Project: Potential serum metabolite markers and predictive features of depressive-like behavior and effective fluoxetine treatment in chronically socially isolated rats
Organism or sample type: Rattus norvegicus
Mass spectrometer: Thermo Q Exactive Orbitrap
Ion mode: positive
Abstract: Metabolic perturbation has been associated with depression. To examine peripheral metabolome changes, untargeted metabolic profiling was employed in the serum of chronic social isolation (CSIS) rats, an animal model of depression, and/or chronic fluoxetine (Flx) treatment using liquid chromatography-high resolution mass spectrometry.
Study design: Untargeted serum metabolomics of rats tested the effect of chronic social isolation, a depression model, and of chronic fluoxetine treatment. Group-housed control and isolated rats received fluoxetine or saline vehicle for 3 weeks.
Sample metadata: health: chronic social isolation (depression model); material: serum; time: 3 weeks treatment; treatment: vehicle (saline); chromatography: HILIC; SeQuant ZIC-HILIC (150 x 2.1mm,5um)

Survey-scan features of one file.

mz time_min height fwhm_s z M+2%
246.1442 15.64 2.6e5 17 - -
146.1649 15.64 2.6e5 86 - -
83.0803 15.64 4.1e4 33 - -
198.1233 15.64 2.5e4 17 - -
354.3356 15.64 1.9e4 26 - -
129.0696 15.64 1.8e4 40 - -
195.9930 15.64 1.8e4 40 - -
286.1753 15.70 2.0e5 27 1 -
304.1606 15.70 1.7e5 13 - -
210.1209 15.70 1.3e5 13 - -
239.0967 15.70 4.4e4 17 - -
632.8143 15.70 2.2e4 30 - -
270.9769 15.70 1.9e4 20 - -
269.2102 15.70 1.9e4 43 - -
216.9223 15.70 1.7e4 33 - -
144.9819 15.75 9.9e5 20 - -
170.1285 15.75 1.2e5 13 - -
164.9202 15.75 1.1e5 23 - -
236.0832 15.75 5.1e4 181 - -
153.1019 15.75 5.1e4 13 - -
171.1125 15.75 4.6e4 13 - -
180.0653 15.75 3.9e4 165 - -
150.0548 15.75 3.4e4 201 - -
206.0725 15.75 2.8e4 56 - -
105.0697 15.75 2.2e4 112 - -
226.0893 15.75 1.9e4 20 - -
228.0071 15.75 1.9e4 26 - -
124.0866 15.81 6.3e5 13 - -
203.1386 15.81 3.2e5 16 1 -
142.9382 15.81 8.2e4 20 - -
183.9648 15.81 4.5e4 16 - -
262.8871 15.81 4.2e4 13 - -
140.1067 15.81 2.5e4 23 - -
244.0231 15.81 2.1e4 13 - -
168.0652 15.86 3.4e4 125 - -
149.0707 15.86 2.3e4 109 - -
132.1017 15.92 1.5e6 23 - -
90.0548 15.92 1.1e6 23 - -
192.0740 15.92 3.0e5 16 - -
276.1546 15.92 2.9e5 13 - -
204.1338 15.92 1.3e5 13 - -
205.1178 15.92 1.3e5 13 - -
109.0758 15.92 1.2e5 16 - -
171.0895 15.92 9.1e4 13 - -
214.0558 15.92 7.1e4 13 - -
126.1024 15.92 5.9e4 13 - -
272.1599 15.92 5.4e4 23 - -
232.1286 15.92 5.3e4 16 - -
127.0724 15.92 2.9e4 33 - -
180.1017 15.92 2.6e4 102 - -
146.1173 15.92 2.3e4 49 - -
156.0763 15.97 7.9e5 10 - -
208.1803 15.97 8.1e4 16 - -
119.1177 15.97 7.4e4 16 - -
124.0868 16.08 7.0e5 13 - -
93.0443 16.08 3.2e5 13 - -
159.1126 16.08 4.7e4 23 - -
156.1009 16.08 4.3e4 23 - -
157.0735 16.14 1.2e6 13 1 -
311.1451 16.14 4.1e5 13 - -
111.0681 16.14 3.6e5 16 - -
117.0755 16.14 2.5e5 13 - -
82.0519 16.14 2.1e5 10 - -
138.0659 16.14 1.7e5 13 - -
165.0949 16.14 1.6e5 13 - -
256.0007 16.14 1.5e5 16 - -
224.0512 16.14 1.2e5 16 - -
365.0644 16.14 9.9e4 13 - -
139.0499 16.14 9.7e4 16 - -
134.0709 16.14 6.6e4 23 - -
333.1146 16.14 5.5e4 16 - -
139.0863 16.14 4.8e4 33 - -
102.0709 16.14 4.8e4 13 - -
240.0282 16.14 4.2e4 13 - -
194.0321 16.14 3.9e4 13 - -
87.0997 16.14 2.5e4 227 - -
298.1864 16.14 2.3e4 20 - -
201.1018 16.14 2.1e4 26 - -
90.0548 16.19 1.4e6 26 - -
164.0842 16.19 9.8e5 16 - -
156.0697 16.19 7.1e5 16 - -
105.0423 16.19 6.1e5 13 - -
187.0694 16.19 5.5e5 16 - -
74.0599 16.19 4.5e5 23 - -
200.0402 16.19 4.2e5 23 1 -
164.0905 16.19 4.1e5 16 - -
111.0550 16.19 3.6e5 26 - -
333.1268 16.19 2.3e5 16 - -
67.0417 16.19 2.3e5 105 - -
112.0867 16.19 2.3e5 16 - -
320.1564 16.19 1.8e5 13 - -
117.0818 16.19 1.3e5 13 - -
218.1492 16.19 1.1e5 13 - -
342.1384 16.19 1.0e5 13 - -
167.0918 16.19 8.4e4 13 - -
107.0602 16.19 6.8e4 16 - -
355.1088 16.19 6.0e4 13 - -
377.0909 16.19 5.2e4 20 - -
251.1849 16.19 5.0e4 293 - -
387.0459 16.19 4.7e4 16 - -
136.0866 16.19 4.3e4 16 - -
81.0471 16.19 4.0e4 43 - -
179.0553 16.19 3.8e4 16 - -
215.1248 16.19 3.8e4 43 - -
92.1100 16.19 3.7e4 49 - -
134.0809 16.19 2.8e4 85 - -
121.0393 16.19 2.8e4 13 - -
68.0495 16.19 2.7e4 33 - -
242.2834 16.19 2.6e4 138 - -
564.0961 16.19 2.4e4 13 - -
204.1226 16.19 2.3e4 46 - -
355.0965 16.19 2.3e4 16 - -
176.1131 16.19 2.1e4 26 - -
83.0520 16.24 8.3e4 89 - -
289.1497 16.24 3.7e4 16 - -
127.0499 16.24 2.4e4 145 - -
152.1068 16.24 2.3e4 52 - -
128.9505 16.35 2.9e4 102 - -
139.0975 16.35 2.4e4 108 - -
154.0859 16.35 2.2e4 125 - -
61.0398 16.41 1.0e6 43 - -
84.0806 16.41 9.7e5 59 - -
114.0660 16.41 5.9e5 29 - -
219.0823 16.41 1.9e5 23 - -
61.0286 16.41 1.7e5 234 - -
116.1068 16.41 1.2e5 46 - -
131.0893 16.41 9.7e4 13 - -
260.1708 16.41 6.6e4 20 - -
136.0755 16.41 4.8e4 46 - -
99.0551 16.41 3.6e4 365 - -
91.0946 16.41 3.3e4 271 - -
103.0864 16.41 3.3e4 132 - -
196.1255 16.41 3.2e4 26 - -
167.0892 16.41 3.2e4 174 - -
210.0570 16.41 3.1e4 142 - -
98.0962 16.41 3.0e4 26 - -
129.1043 16.41 2.9e4 49 - -
145.9851 16.41 2.5e4 13 - -
318.1284 16.41 2.3e4 13 - -
133.0630 16.41 2.1e4 33 - -
80.0367 16.41 2.0e4 53 - -
101.0725 16.41 1.9e4 43 - -
115.0944 16.41 1.8e4 29 - -
84.0572 16.46 6.1e5 171 - -
74.0599 16.46 4.2e5 33 - -
371.2113 16.46 3.2e5 16 - -
60.0445 16.46 2.7e5 29 - -
120.0653 16.46 2.2e5 266 - -
130.1224 16.46 1.5e5 13 - -
545.3225 16.46 1.1e5 13 - -
223.1435 16.46 1.0e5 10 - -
403.1486 16.46 9.2e4 13 - -
155.1176 16.46 8.9e4 882 - -
270.0641 16.46 5.6e4 16 - -
180.0735 16.46 5.2e4 13 - -
146.0598 16.46 4.5e4 428 - -
192.1013 16.46 2.8e4 30 - -
140.0815 16.46 2.6e4 119 - -
196.0035 16.46 2.4e4 129 - -
168.0156 16.46 2.4e4 36 - -
71.0127 16.46 2.4e4 343 - -
117.0657 16.46 2.3e4 119 - -
122.0598 16.46 2.2e4 76 - -
197.1005 16.52 1.6e6 20 1 -
184.1236 16.52 4.3e5 13 - -
70.0651 16.52 4.2e5 23 - -
523.3410 16.52 2.8e5 13 - -
114.1024 16.52 2.7e5 13 - -
359.2376 16.52 2.7e5 13 - -
157.1082 16.52 1.8e5 13 - -
207.1085 16.52 1.2e5 16 - -
184.1293 16.52 1.1e5 13 - -
131.1289 16.52 1.1e5 13 - -
179.0895 16.52 1.1e5 16 - -
275.0429 16.52 1.0e5 13 - -
292.1967 16.52 9.0e4 13 - -
627.6992 16.52 8.0e4 16 - -
857.1242 16.52 6.0e4 13 - -
178.0859 16.52 3.5e4 62 - -
169.0968 16.52 2.2e4 20 - -
149.0230 16.52 2.1e4 23 - -
83.0687 16.57 7.8e4 66 - -
175.1338 16.57 7.5e4 16 - -
200.9961 16.57 2.7e4 161 - -
121.0839 16.57 2.5e4 52 - -
145.0968 16.57 2.2e4 30 - -
64.0159 16.63 9.6e5 89 - -
126.1023 16.63 6.8e5 13 - -
153.0656 16.63 5.9e5 13 - -
130.1588 16.63 5.6e5 95 - -
204.1338 16.63 3.3e5 13 - -
171.0897 16.63 2.9e5 13 - -
109.0758 16.63 2.5e5 13 - -
125.0707 16.63 2.3e5 23 - -
252.1334 16.63 1.7e5 13 - -
142.1224 16.63 6.3e4 802 - -
274.1865 16.63 5.7e4 20 - -
174.1120 16.63 3.8e4 49 - -
146.1172 16.63 3.7e4 26 - -
230.2472 16.63 3.1e4 39 - -
